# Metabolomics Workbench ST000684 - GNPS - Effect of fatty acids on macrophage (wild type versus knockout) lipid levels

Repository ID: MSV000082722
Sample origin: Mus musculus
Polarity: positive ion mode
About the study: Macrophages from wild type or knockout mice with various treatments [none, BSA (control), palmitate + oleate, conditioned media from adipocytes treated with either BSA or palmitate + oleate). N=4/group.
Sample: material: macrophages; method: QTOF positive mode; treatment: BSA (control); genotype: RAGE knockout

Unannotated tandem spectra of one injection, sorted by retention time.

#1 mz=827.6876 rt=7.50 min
827.679|999 / 809.664|14 / 785.566|10 / 785.539|9 / 784.537|7 / 769.618|7 / 768.534|7 / 642.594|12 / 642.565|12 / 628.537|6 / 437.192|11 / 186.078|12 / 185.076|38 / 184.073|146

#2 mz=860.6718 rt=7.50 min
860.673|999 / 842.669|6 / 802.716|5 / 802.650|123 / 802.596|14 / 801.672|8 / 801.571|35 / 677.570|8 / 675.586|6 / 675.531|11 / 653.570|10 / 207.997|14 / 184.073|86

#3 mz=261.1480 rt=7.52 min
261.149|127 / 220.092|78 / 201.062|223 / 201.025|112 / 160.033|265 / 159.998|232 / 159.004|33 / 141.006|187 / 140.012|62 / 139.999|226 / 99.979|337 / 98.977|999 / 54.990|78

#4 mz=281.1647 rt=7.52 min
281.164|268 / 207.090|175 / 206.092|93 / 205.085|40 / 151.028|999 / 150.026|824 / 149.023|609 / 123.033|30 / 122.031|51 / 121.029|34

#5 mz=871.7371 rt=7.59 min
871.734|172 / 813.681|999 / 184.073|141

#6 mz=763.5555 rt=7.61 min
763.566|999 / 579.544|29 / 579.513|15 / 578.529|128 / 578.505|128 / 577.525|22 / 340.283|22 / 339.292|28 / 185.080|83 / 184.072|353 / 101.107|222

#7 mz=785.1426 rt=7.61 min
756.587|350 / 644.629|930 / 644.593|999 / 644.569|728 / 643.585|889 / 642.583|686 / 642.566|242 / 605.616|314 / 600.504|586 / 600.478|234 / 395.302|190 / 207.994|138 / 185.075|130 / 184.072|926

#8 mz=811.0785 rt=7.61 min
809.061|49 / 787.664|659 / 776.579|93 / 752.582|999 / 751.582|730 / 750.568|223 / 670.579|91 / 652.595|78 / 631.605|55 / 628.587|371 / 627.590|447 / 626.608|44 / 626.579|140 / 184.073|437

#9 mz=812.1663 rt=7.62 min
812.169|251 / 810.652|999 / 809.650|872 / 788.691|231 / 788.663|478 / 787.688|160 / 787.658|464 / 777.606|149 / 753.556|425 / 752.573|110 / 629.564|155 / 628.584|129 / 627.538|968 / 184.073|678

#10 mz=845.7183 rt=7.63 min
845.718|206 / 787.669|999 / 184.073|163

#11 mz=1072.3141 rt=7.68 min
1072.307|999 / 1037.268|111 / 665.458|14 / 664.455|19 / 577.125|14 / 519.137|20 / 503.106|48 / 445.120|102 / 429.088|103 / 371.101|146 / 355.069|151 / 341.017|39 / 281.051|44 / 266.999|13

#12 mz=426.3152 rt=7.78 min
426.318|999 / 417.305|27 / 354.880|101 / 339.204|25 / 222.023|80 / 184.080|18 / 162.948|99 / 88.114|136 / 55.056|10

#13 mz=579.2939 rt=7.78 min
579.291|188 / 301.140|999

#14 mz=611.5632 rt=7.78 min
611.559|999 / 576.575|13 / 576.512|44 / 499.244|40 / 496.440|48 / 387.317|60 / 357.073|28 / 356.069|14 / 342.313|24 / 342.301|31 / 340.286|10 / 263.070|9 / 239.237|19 / 59.063|22

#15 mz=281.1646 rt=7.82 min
281.165|241 / 207.091|169 / 206.089|85 / 205.087|41 / 151.029|999 / 150.027|821 / 149.023|596 / 123.033|36 / 122.032|39 / 121.030|35

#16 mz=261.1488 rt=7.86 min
226.179|91 / 201.062|323 / 201.026|86 / 201.000|129 / 177.067|283 / 160.033|346 / 159.998|230 / 159.031|211 / 158.996|345 / 141.001|108 / 140.001|180 / 129.068|69 / 99.978|516 / 98.977|999

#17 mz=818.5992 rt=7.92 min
818.604|999 / 801.627|37 / 760.584|178 / 656.626|23 / 638.619|55 / 633.583|743 / 434.340|30 / 385.276|41 / 264.270|51 / 184.073|89

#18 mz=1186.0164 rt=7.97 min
1186.019|443 / 617.508|999 / 591.497|313

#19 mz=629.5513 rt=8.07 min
611.598|519 / 611.539|300 / 599.598|116 / 389.308|99 / 387.287|169 / 313.255|231 / 287.236|89 / 283.281|131 / 282.282|183 / 265.272|785 / 264.268|999 / 263.256|217 / 262.253|252 / 252.267|89

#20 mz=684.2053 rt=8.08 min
684.202|999 / 429.087|245 / 400.993|13 / 400.978|8 / 355.069|94 / 341.016|141 / 324.983|9 / 295.101|13 / 281.053|27 / 266.997|22 / 221.083|50 / 207.033|22 / 147.064|13

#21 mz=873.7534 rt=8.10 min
873.753|189 / 815.698|999 / 184.073|150

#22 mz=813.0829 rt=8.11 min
795.687|57 / 753.582|69 / 651.647|138 / 651.622|70 / 650.660|40 / 633.648|56 / 632.641|40 / 632.630|40 / 628.538|773 / 627.538|123 / 627.514|77 / 341.298|70 / 207.997|39 / 184.072|999

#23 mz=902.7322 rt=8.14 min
902.721|473 / 844.676|999 / 815.696|275 / 184.072|101

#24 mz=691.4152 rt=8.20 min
691.417|314 / 576.508|69 / 413.266|999 / 301.140|339

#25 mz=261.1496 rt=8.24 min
201.073|289 / 201.028|124 / 201.012|330 / 178.098|155 / 174.107|115 / 160.037|331 / 159.997|295 / 159.030|501 / 159.001|220 / 152.101|144 / 141.006|259 / 140.004|541 / 99.977|227 / 98.975|999

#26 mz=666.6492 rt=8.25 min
551.502|999

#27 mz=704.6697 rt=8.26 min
704.662|999 / 669.519|26 / 628.620|45 / 606.555|27 / 590.514|29 / 589.549|26 / 589.519|95 / 563.537|43 / 457.284|25 / 392.292|25 / 313.271|64 / 185.079|42 / 184.072|387 / 59.063|70

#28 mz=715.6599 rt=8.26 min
698.580|536 / 698.492|136 / 698.469|136 / 697.652|140 / 600.510|852 / 600.473|131 / 414.312|121 / 413.299|147 / 342.309|191 / 341.316|128 / 341.300|170 / 314.279|119 / 184.073|999 / 59.063|288

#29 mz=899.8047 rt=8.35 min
899.798|999 / 840.681|32 / 839.669|30 / 812.699|193 / 794.683|231 / 632.632|107 / 621.534|157 / 620.529|152 / 619.532|33 / 303.151|23 / 302.145|82 / 301.140|96 / 264.268|23 / 88.113|35

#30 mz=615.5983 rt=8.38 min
598.545|65 / 580.537|999 / 342.308|266 / 341.304|190 / 314.277|232 / 313.273|205
